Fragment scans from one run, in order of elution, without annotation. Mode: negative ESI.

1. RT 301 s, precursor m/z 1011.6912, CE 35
899.903: 75%, 851.710: 74%, 817.039: 65%, 739.843: 73%, 358.088: 70%, 302.902: 62%, 255.232: 100%, 193.851: 60%, 179.907: 53%, 138.815: 45%

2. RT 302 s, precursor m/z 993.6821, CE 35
854.460: 71%, 645.374: 66%, 313.131: 57%, 255.231: 100%, 184.822: 67%, 180.131: 52%, 129.129: 42%, 117.864: 39%, 102.135: 38%

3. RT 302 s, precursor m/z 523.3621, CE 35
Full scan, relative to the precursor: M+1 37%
451.383: 96%, 426.241: 84%, 282.112: 84%, 112.985: 100%

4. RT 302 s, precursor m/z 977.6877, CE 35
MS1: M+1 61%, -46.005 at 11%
861.059: 93%, 716.546: 97%, 590.351: 94%, 354.651: 87%, 267.898: 100%, 262.246: 73%, 240.806: 83%, 206.060: 76%, 139.879: 75%, 100.103: 49%

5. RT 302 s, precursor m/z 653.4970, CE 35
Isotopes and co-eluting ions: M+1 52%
363.113: 98%, 236.239: 100%, 135.033: 91%, 87.097: 86%, 82.989: 99%

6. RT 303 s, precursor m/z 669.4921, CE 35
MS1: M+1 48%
662.379: 100%, 567.339: 94%, 412.212: 91%, 401.687: 89%, 252.206: 81%, 197.180: 88%, 101.089: 80%

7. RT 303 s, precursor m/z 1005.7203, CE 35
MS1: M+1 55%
468.687: 66%, 412.930: 57%, 405.072: 67%, 297.242: 69%, 281.246: 100%, 270.195: 68%, 233.917: 62%, 231.202: 55%, 160.035: 57%, 148.059: 64%

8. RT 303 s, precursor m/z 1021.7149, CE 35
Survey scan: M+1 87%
825.888: 46%, 769.920: 47%, 603.628: 46%, 345.316: 41%, 320.158: 40%, 310.113: 35%, 297.242: 42%, 295.226: 100%, 293.210: 92%, 281.248: 38%

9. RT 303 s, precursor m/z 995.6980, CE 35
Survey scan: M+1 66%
710.363: 73%, 678.513: 100%, 638.645: 77%, 554.799: 90%, 329.804: 80%, 248.221: 79%, 241.087: 83%, 230.734: 82%, 203.852: 73%, 194.054: 64%

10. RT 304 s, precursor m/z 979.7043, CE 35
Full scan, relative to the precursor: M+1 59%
546.101: 53%, 270.717: 52%, 253.216: 100%, 242.034: 46%, 158.974: 60%, 112.985: 39%, 108.988: 30%

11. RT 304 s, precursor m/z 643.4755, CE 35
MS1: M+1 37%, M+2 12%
625.503: 42%, 597.371: 100%, 507.319: 45%, 459.359: 48%, 226.917: 46%, 144.899: 44%, 138.819: 41%, 94.024: 41%

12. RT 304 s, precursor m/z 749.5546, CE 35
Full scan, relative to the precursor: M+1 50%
749.554: 100%, 485.310: 8%, 457.560: 8%, 287.002: 7%, 281.247: 8%, 255.232: 11%, 253.216: 10%, 227.200: 10%, 185.117: 9%, 167.106: 8%

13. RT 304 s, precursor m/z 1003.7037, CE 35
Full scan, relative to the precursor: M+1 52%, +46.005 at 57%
816.091: 84%, 670.900: 82%, 626.166: 93%, 528.121: 100%, 460.331: 77%, 424.951: 84%, 402.105: 90%, 295.224: 81%, 255.232: 77%, 218.223: 76%

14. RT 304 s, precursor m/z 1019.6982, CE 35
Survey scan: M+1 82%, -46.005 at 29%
679.077: 73%, 414.281: 60%, 397.177: 58%, 281.248: 100%, 197.864: 59%, 177.913: 59%, 167.198: 50%, 142.865: 41%, 132.942: 44%, 130.057: 41%

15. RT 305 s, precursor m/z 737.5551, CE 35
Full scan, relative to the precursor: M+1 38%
737.553: 100%, 608.424: 11%, 555.701: 12%, 481.755: 14%, 440.973: 12%, 273.134: 15%, 237.883: 11%, 190.193: 11%, 155.107: 17%, 131.936: 9%

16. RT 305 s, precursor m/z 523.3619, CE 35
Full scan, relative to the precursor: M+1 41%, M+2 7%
501.179: 100%, 410.897: 83%, 169.954: 89%, 159.057: 86%, 83.963: 88%

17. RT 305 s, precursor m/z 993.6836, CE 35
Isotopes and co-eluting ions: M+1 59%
919.992: 83%, 676.138: 100%, 647.017: 78%, 614.130: 73%, 591.889: 80%, 575.372: 76%, 530.273: 78%, 147.035: 64%, 106.914: 82%, 100.933: 59%

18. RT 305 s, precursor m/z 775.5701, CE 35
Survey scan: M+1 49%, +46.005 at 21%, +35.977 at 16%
775.569: 100%, 770.697: 15%, 528.757: 13%, 478.077: 12%, 427.430: 12%, 300.207: 13%, 281.246: 20%, 253.216: 15%, 225.910: 12%, 185.118: 14%

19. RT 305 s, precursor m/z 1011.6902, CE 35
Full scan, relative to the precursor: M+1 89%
728.197: 39%, 715.566: 38%, 713.636: 38%, 435.348: 38%, 281.304: 40%, 260.922: 37%, 255.231: 100%, 228.086: 49%, 171.923: 36%, 165.182: 37%

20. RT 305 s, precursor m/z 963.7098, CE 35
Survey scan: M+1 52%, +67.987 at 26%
859.464: 100%, 606.576: 77%, 557.715: 99%, 279.734: 76%, 230.832: 72%, 225.883: 76%, 220.821: 61%, 158.975: 67%, 123.967: 52%, 100.065: 51%

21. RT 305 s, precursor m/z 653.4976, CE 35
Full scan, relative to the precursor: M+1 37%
477.583: 90%, 465.378: 74%, 366.749: 90%, 349.029: 85%, 220.073: 69%, 165.170: 100%, 128.024: 77%, 126.009: 77%, 102.879: 73%, 91.123: 81%

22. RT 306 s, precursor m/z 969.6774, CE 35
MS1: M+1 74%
782.665: 95%, 764.902: 98%, 472.327: 94%, 359.690: 93%, 359.144: 98%, 333.086: 100%, 278.322: 92%, 275.235: 95%, 218.845: 80%, 125.889: 63%

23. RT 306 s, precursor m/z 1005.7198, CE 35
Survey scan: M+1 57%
1001.163: 44%, 804.546: 45%, 741.996: 44%, 715.413: 44%, 682.157: 51%, 639.908: 42%, 626.894: 51%, 295.226: 100%, 281.248: 67%, 279.232: 59%

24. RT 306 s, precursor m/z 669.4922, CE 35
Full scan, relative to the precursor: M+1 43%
518.200: 89%, 413.058: 93%, 359.346: 88%, 277.894: 95%, 262.330: 100%, 252.230: 92%, 186.124: 83%, 112.883: 92%, 108.888: 92%, 103.983: 74%

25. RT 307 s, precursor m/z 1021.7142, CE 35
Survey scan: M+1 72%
933.199: 59%, 794.123: 65%, 370.944: 65%, 295.228: 63%, 281.247: 100%, 279.232: 62%, 221.017: 59%, 172.979: 44%, 150.094: 47%, 145.059: 42%

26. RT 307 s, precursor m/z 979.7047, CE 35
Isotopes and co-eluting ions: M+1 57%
787.732: 65%, 652.250: 70%, 505.238: 66%, 411.853: 63%, 293.212: 70%, 265.148: 68%, 253.216: 100%, 179.804: 56%, 138.962: 48%, 115.920: 57%

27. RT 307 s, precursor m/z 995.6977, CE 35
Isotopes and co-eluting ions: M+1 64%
627.239: 34%, 470.958: 35%, 331.164: 31%, 327.149: 33%, 293.210: 53%, 255.231: 100%, 243.930: 31%, 235.126: 29%, 195.114: 27%, 140.930: 25%

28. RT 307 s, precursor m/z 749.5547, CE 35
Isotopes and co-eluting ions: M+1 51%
749.554: 100%, 541.374: 7%, 281.247: 6%, 255.231: 12%, 227.200: 7%, 193.045: 6%, 167.106: 6%, 151.860: 5%, 139.112: 6%, 113.024: 6%

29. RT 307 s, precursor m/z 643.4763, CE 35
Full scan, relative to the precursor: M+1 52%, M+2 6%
597.370: 100%, 465.271: 54%, 458.337: 54%, 405.242: 45%, 364.443: 52%, 333.358: 48%, 192.089: 41%, 183.834: 45%

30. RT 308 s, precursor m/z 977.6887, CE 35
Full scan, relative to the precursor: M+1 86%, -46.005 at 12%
674.775: 85%, 643.662: 92%, 589.875: 90%, 565.918: 100%, 502.079: 96%, 494.488: 72%, 418.069: 77%, 123.934: 61%, 116.092: 58%, 97.065: 42%

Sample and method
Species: Homo sapiens
Instrument: Obitrap ID-X Tribrid
Clinical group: deceased body donor
Time: 2-10 days (fresh, pre-placement)
Method: HILIC, negative ESI, metabolomics
Material: tibial bone
Decomposition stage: Fresh
Title: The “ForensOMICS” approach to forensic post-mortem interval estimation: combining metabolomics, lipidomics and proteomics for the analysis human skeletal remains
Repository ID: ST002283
